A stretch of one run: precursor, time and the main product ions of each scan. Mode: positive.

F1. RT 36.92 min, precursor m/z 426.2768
[
73.0705 <4>
125.0145 <3>
161.0717 <4>
175.0868 <60>
177.0659 <13>
214.9929 <3>
219.8687 <4>
228.2082 <4>
234.1866 <28>
363.2429 <4>
366.2494 <5>
380.2695 <100>
381.2542 <37>
391.2374 <8>
408.2646 <64>
409.2493 <82>
426.2815 <5>
]

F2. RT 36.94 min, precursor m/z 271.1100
[
57.0709 <9>
71.0864 <5>
83.0864 <3>
103.0759 <6>
117.0912 <4>
211.0866 <24>
229.0972 <39>
239.0818 <6>
257.0920 <100>
271.1077 <27>
]

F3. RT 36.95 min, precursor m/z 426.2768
[
120.9017 <4>
175.0868 <84>
177.0664 <23>
234.1847 <41>
284.8511 <5>
349.2514 <9>
380.2697 <96>
381.2516 <34>
391.2369 <6>
408.2648 <69>
409.2490 <100>
426.2780 <8>
]

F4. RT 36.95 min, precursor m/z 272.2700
[
57.0709 <10>
97.1019 <3>
103.0761 <7>
104.0795 <4>
212.0905 <20>
229.0978 <6>
230.1007 <33>
240.0836 <4>
258.0952 <100>
272.2661 <29>
]

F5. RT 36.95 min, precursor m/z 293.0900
[
138.1800 <8>
187.8876 <6>
246.9288 <9>
247.2182 <43>
293.0895 <100>
]

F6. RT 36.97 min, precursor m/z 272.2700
[
57.0709 <9>
71.0865 <4>
83.0865 <3>
103.0759 <3>
192.9108 <4>
212.0899 <19>
230.1009 <33>
240.0855 <10>
257.0914 <9>
258.0956 <100>
]

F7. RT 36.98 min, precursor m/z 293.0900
[
54.9455 <5>
56.9614 <6>
77.1123 <7>
78.9817 <8>
102.1109 <9>
216.9147 <8>
247.2172 <40>
275.2134 <9>
293.0891 <100>
]

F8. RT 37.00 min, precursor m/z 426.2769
[
71.0259 <3>
154.9800 <4>
161.0722 <6>
175.0868 <68>
177.0661 <9>
195.2278 <4>
229.1166 <4>
234.1629 <4>
234.1848 <33>
310.8572 <4>
349.2531 <4>
363.2462 <5>
380.2692 <92>
381.2526 <29>
408.2654 <63>
409.2488 <100>
]

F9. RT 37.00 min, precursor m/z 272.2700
[
57.0709 <22>
58.0741 <6>
71.0864 <4>
72.0901 <4>
90.8924 <3>
103.0761 <13>
192.9118 <4>
212.0905 <20>
229.0973 <5>
230.1008 <43>
248.8999 <4>
254.1018 <4>
258.0957 <100>
272.2671 <61>
]

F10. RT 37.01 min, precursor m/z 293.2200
[
146.0981 <4>
232.9523 <4>
247.2183 <25>
249.2816 <4>
275.2114 <20>
293.2220 <100>
]

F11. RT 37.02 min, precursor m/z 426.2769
[
112.1123 <4>
175.0868 <81>
177.0665 <22>
234.1853 <30>
316.2270 <7>
318.0608 <5>
374.6943 <4>
380.2697 <86>
381.2515 <36>
391.2358 <5>
394.2471 <8>
408.2650 <79>
409.2493 <100>
]

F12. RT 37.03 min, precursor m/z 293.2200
[
72.9103 <4>
93.0877 <3>
137.1035 <4>
247.2176 <31>
267.9063 <3>
269.8968 <3>
275.2112 <15>
293.2220 <100>
]

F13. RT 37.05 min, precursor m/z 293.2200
[
247.2177 <25>
275.2110 <11>
293.2224 <100>
]

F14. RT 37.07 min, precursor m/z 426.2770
[
61.9952 <4>
149.9814 <4>
175.0868 <63>
177.0663 <16>
234.1851 <36>
235.1079 <5>
380.2693 <100>
381.2531 <31>
408.2654 <60>
409.2486 <90>
]

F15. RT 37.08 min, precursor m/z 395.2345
[
134.8689 <3>
169.1713 <3>
334.2198 <3>
349.2281 <18>
351.2430 <24>
377.2233 <4>
395.2325 <100>
]

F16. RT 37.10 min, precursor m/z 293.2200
[
247.2166 <26>
265.2349 <3>
275.2133 <12>
293.2224 <100>
]

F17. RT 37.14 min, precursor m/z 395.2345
[
185.0121 <1>
196.0259 <2>
283.9526 <1>
284.2016 <1>
297.1445 <1>
334.2164 <4>
349.2275 <19>
351.2427 <23>
370.6821 <1>
377.2255 <1>
395.2328 <100>
]

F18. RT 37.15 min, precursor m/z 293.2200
[
73.0107 <3>
89.0116 <3>
134.0606 <3>
247.2167 <36>
275.2118 <15>
293.2221 <100>
]

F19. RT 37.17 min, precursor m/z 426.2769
[
82.9447 <4>
175.0865 <79>
177.0665 <24>
219.7518 <5>
234.0986 <5>
234.1856 <22>
260.2219 <4>
318.2073 <5>
349.2531 <6>
380.2704 <86>
381.2548 <27>
408.2648 <55>
409.2485 <100>
]

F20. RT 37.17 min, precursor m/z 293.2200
[
242.1001 <3>
247.2174 <29>
275.2121 <17>
293.2223 <100>
]

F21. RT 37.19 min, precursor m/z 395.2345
[
284.2024 <2>
333.2339 <1>
334.2157 <6>
349.2273 <20>
351.2430 <23>
351.2859 <1>
367.2382 <1>
377.2225 <3>
395.2329 <100>
]

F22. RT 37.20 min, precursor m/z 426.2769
[
67.0224 <5>
175.0868 <69>
177.0664 <21>
184.9078 <6>
234.1858 <25>
306.0160 <7>
363.2451 <6>
380.2691 <90>
381.2511 <35>
408.2672 <60>
409.2490 <100>
421.6549 <5>
]

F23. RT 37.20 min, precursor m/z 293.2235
[
58.9052 <2>
67.9389 <3>
109.8456 <3>
143.9115 <3>
236.2065 <3>
247.2172 <32>
275.2122 <14>
293.2224 <100>
]

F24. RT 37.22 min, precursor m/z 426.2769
[
131.8576 <5>
140.8877 <7>
175.0868 <59>
177.0660 <25>
234.1854 <28>
248.2016 <6>
316.9135 <7>
380.2697 <90>
381.2526 <31>
391.2337 <8>
408.2646 <54>
409.2490 <100>
]

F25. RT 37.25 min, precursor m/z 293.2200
[
80.0852 <3>
113.0677 <3>
199.1992 <4>
247.2166 <33>
275.2112 <13>
293.2223 <100>
]

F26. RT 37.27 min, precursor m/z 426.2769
[
88.0965 <7>
135.9549 <6>
161.0715 <6>
175.0867 <84>
177.0659 <22>
209.9089 <7>
234.1860 <28>
266.9351 <7>
318.2068 <6>
327.0912 <6>
339.0662 <6>
339.9875 <6>
343.7536 <6>
349.2513 <7>
363.2396 <7>
365.4014 <6>
380.2696 <83>
381.2543 <27>
391.2366 <9>
408.2663 <59>
409.2494 <100>
418.2924 <7>
]

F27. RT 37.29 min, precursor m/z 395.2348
[
284.2006 <2>
333.2317 <1>
334.2169 <5>
349.2272 <18>
351.2430 <24>
377.2234 <3>
395.2329 <100>
]

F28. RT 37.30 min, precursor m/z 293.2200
[
68.9394 <3>
163.8737 <3>
247.2175 <29>
275.2122 <13>
279.1255 <3>
293.2222 <100>
]

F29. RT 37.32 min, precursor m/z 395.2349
[
284.2003 <2>
333.2329 <2>
334.2172 <5>
349.2272 <16>
351.2431 <20>
367.2369 <1>
377.2220 <2>
395.2329 <100>
]

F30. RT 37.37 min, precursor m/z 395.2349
[
284.2013 <2>
333.2334 <1>
334.2162 <5>
349.2271 <19>
351.2434 <23>
367.2384 <1>
377.2204 <3>
395.2329 <100>
]

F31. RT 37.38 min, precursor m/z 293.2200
[
56.0209 <2>
62.0421 <2>
102.0195 <3>
247.2177 <31>
275.2118 <15>
293.2225 <100>
]

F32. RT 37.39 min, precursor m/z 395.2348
[
284.2003 <3>
306.2218 <1>
334.2168 <5>
349.2273 <17>
351.2430 <21>
367.2383 <2>
377.2235 <3>
395.2328 <100>
]

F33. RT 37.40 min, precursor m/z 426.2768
[
134.0462 <5>
175.0870 <60>
177.0661 <13>
234.1868 <22>
297.2854 <7>
349.2498 <8>
380.2691 <84>
381.2543 <38>
391.2370 <10>
408.2644 <69>
409.2490 <100>
412.0562 <8>
]

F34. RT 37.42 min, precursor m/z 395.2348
[
284.2007 <1>
323.2467 <1>
333.2329 <2>
334.2165 <5>
349.2271 <19>
351.2430 <23>
377.2214 <2>
395.2328 <100>
]

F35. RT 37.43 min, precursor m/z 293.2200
[
62.0537 <3>
85.0405 <3>
217.9610 <3>
221.1501 <3>
247.2171 <32>
258.9515 <3>
271.1206 <3>
275.2126 <13>
293.2223 <100>
]

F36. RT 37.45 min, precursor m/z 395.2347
[
284.2021 <2>
306.2220 <1>
323.2469 <1>
333.2333 <1>
334.2158 <6>
349.2271 <17>
351.2000 <1>
351.2431 <22>
367.2364 <1>
377.2248 <3>
395.2329 <100>
]

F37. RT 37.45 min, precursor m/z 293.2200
[
187.9603 <3>
247.2169 <34>
275.2125 <14>
293.2222 <100>
]

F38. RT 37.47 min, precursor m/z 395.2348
[
284.2005 <2>
333.2327 <1>
334.2173 <6>
349.2272 <17>
351.2432 <23>
377.2221 <3>
395.2329 <100>
]

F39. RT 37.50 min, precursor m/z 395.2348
[
284.2006 <1>
333.2339 <1>
334.2157 <5>
349.2274 <18>
351.1999 <1>
351.2432 <24>
367.2365 <1>
377.2228 <2>
395.2330 <100>
]

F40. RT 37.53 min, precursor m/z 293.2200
[
69.0984 <4>
98.1348 <4>
154.8311 <4>
163.8696 <4>
247.2169 <40>
271.1497 <5>
275.2131 <21>
293.2218 <100>
]

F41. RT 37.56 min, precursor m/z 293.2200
[
76.0498 <3>
247.2173 <23>
251.9682 <4>
275.2108 <14>
293.2222 <100>
]

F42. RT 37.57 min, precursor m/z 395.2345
[
284.2005 <2>
306.2224 <1>
323.2491 <1>
333.2325 <1>
334.2179 <5>
349.2270 <20>
351.2004 <1>
351.2432 <24>
377.2219 <2>
395.2329 <100>
]

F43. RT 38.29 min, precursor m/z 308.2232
[
159.1170 <7>
203.1077 <8>
203.1795 <13>
220.9067 <40>
231.1746 <54>
232.0073 <8>
238.9180 <9>
249.8305 <7>
259.1690 <100>
263.2002 <8>
276.1957 <12>
277.1805 <11>
291.1948 <34>
]

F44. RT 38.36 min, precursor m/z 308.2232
[
57.9463 <4>
117.0344 <6>
133.1008 <7>
161.0963 <6>
199.1498 <6>
203.1072 <7>
203.1795 <20>
213.1640 <10>
220.2306 <5>
220.9059 <36>
231.1746 <41>
241.1575 <8>
259.1694 <100>
276.1954 <11>
277.1791 <6>
291.1960 <21>
]

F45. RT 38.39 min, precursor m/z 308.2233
[
71.0509 <5>
119.0852 <5>
147.1174 <5>
175.2035 <5>
203.1071 <21>
203.1797 <9>
213.1632 <10>
220.9063 <32>
231.1750 <46>
235.1339 <8>
238.9172 <9>
241.1590 <9>
259.1691 <100>
277.1793 <19>
282.9668 <6>
291.1955 <33>
]

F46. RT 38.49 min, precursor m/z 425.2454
[
66.8810 <4>
103.8709 <5>
172.1420 <5>
175.0871 <11>
177.0665 <11>
337.1624 <4>
406.4874 <5>
407.2366 <5>
425.2429 <100>
]

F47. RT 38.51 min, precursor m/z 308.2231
[
133.1017 <6>
161.0975 <5>
163.1122 <6>
175.1130 <4>
189.0902 <4>
189.1274 <6>
203.1066 <8>
203.1809 <30>
213.1638 <17>
220.9062 <38>
222.9503 <4>
231.1742 <54>
233.1901 <5>
238.9181 <5>
241.1588 <6>
259.1694 <100>
263.2014 <6>
273.1855 <6>
275.8530 <4>
276.1959 <9>
277.1799 <23>
291.1948 <39>
]

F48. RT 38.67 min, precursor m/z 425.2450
[
58.0262 <5>
60.0293 <5>
175.0869 <8>
177.0661 <12>
344.3689 <6>
393.2198 <10>
425.2429 <100>
]

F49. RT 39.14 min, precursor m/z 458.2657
[
51.9351 <4>
114.9081 <5>
122.0926 <5>
161.0710 <68>
175.0879 <37>
177.0659 <100>
201.0672 <7>
238.1814 <33>
247.0727 <11>
264.1952 <38>
387.9884 <6>
408.2296 <48>
440.2570 <10>
]

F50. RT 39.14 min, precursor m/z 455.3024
[
54.0087 <5>
196.2072 <7>
204.1134 <52>
224.2011 <41>
232.1083 <100>
405.1689 <7>
455.3023 <96>
]

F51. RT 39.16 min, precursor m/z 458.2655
[
78.0693 <4>
102.9116 <4>
110.9085 <4>
147.0547 <5>
156.8920 <5>
161.0711 <65>
175.0870 <32>
176.0701 <5>
177.0659 <100>
201.0668 <5>
238.1403 <4>
238.1808 <33>
247.0720 <7>
264.1966 <33>
408.2289 <53>
422.2434 <5>
440.2565 <9>
441.8634 <5>
458.2689 <5>
]

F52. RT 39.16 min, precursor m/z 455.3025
[
71.0125 <5>
127.9481 <6>
190.0974 <7>
204.1133 <71>
224.2013 <37>
232.1083 <96>
455.3021 <100>
]

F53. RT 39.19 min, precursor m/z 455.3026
[
129.0687 <4>
196.2070 <7>
204.1130 <47>
208.8960 <4>
224.2014 <23>
232.1082 <100>
306.1798 <4>
343.0035 <4>
455.3021 <82>
]

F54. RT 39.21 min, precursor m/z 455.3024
[
51.9266 <4>
92.9572 <5>
120.9524 <4>
198.1368 <5>
204.1129 <51>
224.2020 <29>
232.1081 <100>
232.1287 <5>
253.1749 <5>
305.7536 <4>
414.6933 <5>
455.3030 <94>
]

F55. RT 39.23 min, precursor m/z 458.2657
[
58.9799 <3>
114.0492 <3>
161.0711 <62>
175.0867 <27>
177.0659 <100>
201.0678 <12>
212.2003 <4>
238.1804 <29>
247.0726 <13>
264.1964 <40>
408.2290 <50>
422.2426 <4>
440.2546 <13>
458.2642 <4>
]

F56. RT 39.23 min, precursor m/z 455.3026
[
72.9897 <3>
140.1009 <4>
196.2056 <5>
204.1134 <56>
224.2016 <22>
232.0865 <8>
232.1079 <100>
375.1803 <5>
455.3016 <97>
]

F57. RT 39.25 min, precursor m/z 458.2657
[
161.0712 <69>
175.0870 <29>
176.0697 <5>
177.0660 <100>
201.0663 <15>
219.0782 <3>
230.0458 <6>
238.1800 <36>
247.0729 <13>
264.1968 <32>
384.6797 <3>
408.2271 <46>
422.2427 <4>
440.2539 <6>
452.7662 <3>
]

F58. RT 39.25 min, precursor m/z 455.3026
[
76.9007 <4>
83.9909 <3>
134.8416 <4>
153.8408 <4>
162.9437 <4>
170.9467 <4>
204.1137 <48>
224.2010 <29>
232.1083 <100>
232.1293 <5>
293.8092 <4>
294.3085 <4>
309.2036 <4>
395.2138 <4>
455.3022 <83>
]

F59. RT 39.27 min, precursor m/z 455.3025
[
66.9015 <4>
131.9986 <4>
196.2063 <7>
204.1134 <56>
224.2007 <36>
232.1084 <100>
437.2909 <6>
455.3027 <82>
]

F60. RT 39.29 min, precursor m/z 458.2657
[
161.0710 <59>
175.0867 <28>
177.0660 <100>
187.0508 <3>
201.0661 <12>
230.0448 <5>
238.1806 <33>
247.0720 <13>
264.1961 <28>
380.2318 <4>
408.2296 <35>
440.2545 <15>
]

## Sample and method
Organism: Streptomyces coelicolor
Acquired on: Diones UltiMate 3000
Study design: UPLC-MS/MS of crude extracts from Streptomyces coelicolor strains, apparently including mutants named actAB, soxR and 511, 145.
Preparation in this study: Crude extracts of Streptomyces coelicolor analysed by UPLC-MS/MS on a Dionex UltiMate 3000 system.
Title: Streptomyces data August 2019
